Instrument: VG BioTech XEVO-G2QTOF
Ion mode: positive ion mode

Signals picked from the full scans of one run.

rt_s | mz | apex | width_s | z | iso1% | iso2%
204 | 129.054 | 2.9e2 | 4 | - | - | -
204 | 200.127 | 2.8e2 | 4 | - | - | -
204 | 1087.258 | 2.7e2 | 3 | 1 | 50 | -
204 | 175.058 | 2.7e2 | 6 | - | - | -
204 | 148.062 | 2.6e2 | 4 | - | - | -
204 | 763.134 | 2.3e2 | 5 | - | - | -
204 | 515.119 | 2.3e2 | 8 | - | - | -
204 | 397.071 | 1.8e2 | 3 | - | - | -
204 | 135.046 | 1.5e2 | 3 | - | - | -
204 | 399.137 | 1.2e2 | 6 | - | - | -
204 | 162.030 | 1.2e2 | 6 | - | - | -
204 | 471.166 | 1.2e2 | 5 | - | - | -
204 | 151.035 | 1.2e2 | 5 | - | - | -
204 | 183.104 | 1.2e2 | 8 | - | - | -
205 | 209.151 | 4.0e2 | 5 | - | - | -
205 | 408.008 | 3.1e2 | 6 | - | - | -
205 | 374.072 | 1.5e2 | 6 | - | - | -
205 | 267.114 | 1.2e2 | 6 | - | - | -
206 | 730.185 | 2.7e2 | 3 | - | - | -
206 | 425.061 | 1.7e2 | 5 | - | - | -
206 | 478.153 | 1.5e2 | 8 | - | - | -
206 | 708.173 | 1.3e2 | 4 | - | - | -
207 | 177.053 | 3.8e2 | 8 | - | - | -
207 | 140.106 | 2.9e2 | 6 | - | - | -
207 | 721.208 | 2.2e2 | 2 | - | - | -
207 | 186.961 | 1.5e2 | 8 | - | - | -
207 | 147.076 | 1.2e2 | 14 | - | - | -
208 | 427.158 | 2.4e2 | 5 | - | - | -
208 | 571.694 | 1.8e2 | 2 | - | - | -
208 | 137.096 | 1.7e2 | 5 | - | - | -
208 | 130.005 | 1.7e2 | 4 | - | - | -
208 | 179.138 | 1.5e2 | 4 | - | - | -
208 | 147.117 | 1.5e2 | 7 | - | - | -
208 | 163.110 | 4.2e2 | 4 | - | - | -
208 | 426.159 | 3.8e2 | 4 | - | - | -
208 | 308.092 | 1.8e2 | 6 | - | - | -
208 | 441.117 | 1.5e2 | 6 | - | - | -
210 | 154.988 | 1.6e2 | 17 | - | - | -
210 | 209.155 | 1.3e2 | 7 | - | - | -
211 | 165.055 | 3.7e2 | 3 | - | - | -
211 | 571.183 | 2.8e2 | 12 | - | - | -
211 | 215.072 | 2.3e2 | 5 | - | - | -
212 | 595.178 | 3.5e2 | 6 | - | - | -
213 | 149.933 | 1.4e2 | 4 | - | - | -
213 | 572.190 | 1.3e2 | 2 | - | - | -
213 | 645.147 | 1.2e2 | 4 | - | - | -
213 | 359.170 | 3.2e2 | 3 | - | - | -
214 | 251.139 | 1.6e2 | 6 | - | - | -
214 | 173.131 | 1.4e2 | 2 | - | - | -
214 | 143.041 | 1.7e2 | 4 | - | - | -
215 | 355.100 | 4.1e2 | 8 | - | - | -
215 | 563.192 | 2.6e2 | 5 | 2 | 51 | -
215 | 571.687 | 1.6e2 | 11 | - | - | -
215 | 89.505 | 1.5e2 | 3 | - | - | -
215 | 871.248 | 1.3e2 | 6 | - | - | -
215 | 432.155 | 2.7e2 | 2 | - | - | -
215 | 182.987 | 2.0e2 | 3 | - | - | -
215 | 130.049 | 1.8e2 | 21 | - | - | -
216 | 169.975 | 2.6e2 | 8 | - | - | -
216 | 164.040 | 2.0e2 | 4 | - | - | -
216 | 563.176 | 1.7e2 | 4 | - | - | -
216 | 803.209 | 1.3e2 | 5 | - | - | -
216 | 355.084 | 1.2e2 | 5 | - | - | -
216 | 345.130 | 3.9e2 | 5 | - | - | -
216 | 130.965 | 3.8e2 | 8 | - | - | -
216 | 240.155 | 3.8e2 | 3 | - | - | -
216 | 111.019 | 3.5e2 | 4 | - | - | -
216 | 110.019 | 3.3e2 | 4 | - | - | -
216 | 128.950 | 2.9e2 | 8 | - | - | -
216 | 102.011 | 1.6e2 | 14 | - | - | -
216 | 141.957 | 1.4e2 | 10 | - | - | -
219 | 485.591 | 1.6e2 | 4 | - | - | -
219 | 148.056 | 1.3e2 | 5 | - | - | -
219 | 147.929 | 1.6e2 | 6 | - | - | -
219 | 627.152 | 1.5e2 | 4 | - | - | -
219 | 393.068 | 1.9e2 | 4 | - | - | -
219 | 834.270 | 1.5e2 | 5 | - | - | -
219 | 479.095 | 1.3e2 | 4 | - | - | -
219 | 127.074 | 1.1e2 | 6 | - | - | -
220 | 443.296 | 3.7e2 | 3 | - | - | -
220 | 391.078 | 2.4e2 | 3 | - | - | -
220 | 478.601 | 2.2e2 | 3 | 2 | 60 | -
220 | 495.086 | 2.0e2 | 3 | - | - | -
220 | 852.289 | 1.8e2 | 3 | - | - | -
220 | 960.198 | 1.8e2 | 3 | - | - | -
220 | 970.189 | 1.3e2 | 3 | - | - | -
220 | 449.110 | 2.7e2 | 3 | - | - | -
220 | 213.120 | 1.8e2 | 4 | - | - | -
220 | 186.960 | 1.3e2 | 2 | - | - | -
220 | 534.201 | 2.5e2 | 2 | - | - | -
220 | 936.231 | 2.3e2 | 2 | - | - | -
220 | 148.060 | 1.3e2 | 3 | - | - | -
221 | 449.103 | 3.2e2 | 2 | - | - | -
221 | 153.128 | 1.6e2 | 2 | - | - | -
221 | 357.101 | 1.2e2 | 3 | - | - | -
221 | 373.062 | 1.2e2 | 3 | - | - | -
221 | 235.178 | 3.5e2 | 5 | - | - | -
221 | 207.140 | 1.9e2 | 9 | - | - | -
221 | 625.156 | 1.7e2 | 5 | - | - | -
221 | 986.163 | 1.2e2 | 2 | - | - | -
